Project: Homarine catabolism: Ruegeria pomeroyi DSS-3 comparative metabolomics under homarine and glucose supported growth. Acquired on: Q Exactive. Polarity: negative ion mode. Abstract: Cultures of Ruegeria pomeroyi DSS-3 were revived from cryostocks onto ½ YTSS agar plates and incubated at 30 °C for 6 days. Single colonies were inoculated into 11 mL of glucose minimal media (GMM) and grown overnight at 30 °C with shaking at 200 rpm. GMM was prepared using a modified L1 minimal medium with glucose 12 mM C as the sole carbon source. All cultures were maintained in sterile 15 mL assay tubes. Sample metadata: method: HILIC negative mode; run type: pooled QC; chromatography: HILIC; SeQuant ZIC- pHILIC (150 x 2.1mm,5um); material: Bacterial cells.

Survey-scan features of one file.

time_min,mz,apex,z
21.25,200.057,3.9e4,-
21.25,238.889,3.3e4,-
21.27,129.055,4.2e4,-
21.30,232.924,4.5e4,-
21.30,102.018,3.8e4,-
21.31,157.011,5.5e4,-
21.31,156.056,4.9e4,-
21.31,159.030,4.0e4,-
21.31,135.038,3.8e4,-
21.33,157.908,5.7e4,-
21.35,328.925,5.3e4,-
21.37,156.907,1.9e5,-
21.38,130.040,2.5e5,-
21.38,143.035,5.7e4,-
21.38,107.037,4.9e4,-
21.38,178.073,4.3e4,-
21.38,147.055,3.8e4,-
21.38,167.057,3.8e4,-
21.38,218.068,3.7e4,-
21.38,169.051,3.7e4,-
21.38,219.088,3.5e4,-
21.41,183.067,4.5e4,-
21.43,98.024,3.4e5,-
21.43,94.003,1.3e5,-
21.43,134.071,1.1e5,-
21.43,74.993,7.9e4,-
21.43,228.070,4.1e4,-
21.43,115.050,3.9e4,-
21.43,126.019,3.6e4,-
21.43,123.030,3.6e4,-
21.43,125.071,3.5e4,-
21.43,93.045,3.5e4,-
21.45,61.017,2.9e5,-
21.45,61.009,5.7e4,-
21.45,276.932,5.3e4,-
21.45,61.027,4.7e4,-
21.45,82.960,3.4e4,-
21.46,61.003,8.7e4,-
21.46,85.003,4.2e4,-
21.46,156.996,4.1e4,-
21.46,118.008,3.4e4,-
21.48,61.017,1.6e5,-
21.48,160.909,6.8e4,-
21.48,226.883,5.1e4,-
21.48,196.062,4.1e4,-
21.48,250.948,4.0e4,-
21.49,168.041,4.6e4,-
21.51,61.009,6.5e4,-
21.53,115.014,5.4e4,-
21.54,97.003,5.1e4,-
21.54,168.077,4.7e4,-
21.54,117.091,3.9e4,-
21.54,358.880,3.5e4,-
21.56,99.055,3.7e4,-
21.57,158.908,6.9e4,-
21.57,174.078,6.5e4,-
21.57,115.029,4.6e4,-
21.57,199.062,4.5e4,-
21.57,122.071,3.7e4,-
21.59,194.905,3.9e4,-
21.59,132.029,3.6e4,-
21.62,71.013,5.6e4,-
21.64,61.001,2.7e5,-
21.64,61.016,1.2e5,-
21.64,283.637,3.5e4,-
21.64,77.968,3.3e4,-
21.64,121.003,3.3e4,-
21.66,137.046,1.1e5,-
21.66,210.078,7.2e4,-
21.66,167.057,5.5e4,-
21.66,164.065,4.9e4,-
21.66,159.030,4.7e4,-
21.66,189.041,3.5e4,-
21.67,174.954,5.3e4,-
21.69,213.089,5.9e4,-
21.69,230.104,5.4e4,-
21.69,182.056,5.0e4,-
21.69,99.055,4.8e4,-
21.69,117.045,3.8e4,-
21.69,226.073,3.7e4,-
21.70,200.094,6.2e4,-
21.70,243.100,5.6e4,-
21.70,225.089,5.2e4,-
21.70,172.051,4.3e4,-
21.70,241.084,4.1e4,-
21.72,213.088,4.7e4,-
21.72,61.026,4.3e4,-
21.72,169.051,4.2e4,-
21.72,143.045,3.5e4,-
21.74,116.958,3.3e4,-
21.75,171.138,6.4e4,-
21.77,111.019,2.3e5,-
21.77,149.035,7.3e4,-
21.77,147.030,6.1e4,-
21.77,158.035,5.6e4,-
21.77,123.030,5.1e4,-
21.77,176.082,4.9e4,-
21.77,94.040,4.9e4,-
21.77,207.088,4.6e4,-
21.77,190.062,4.5e4,-
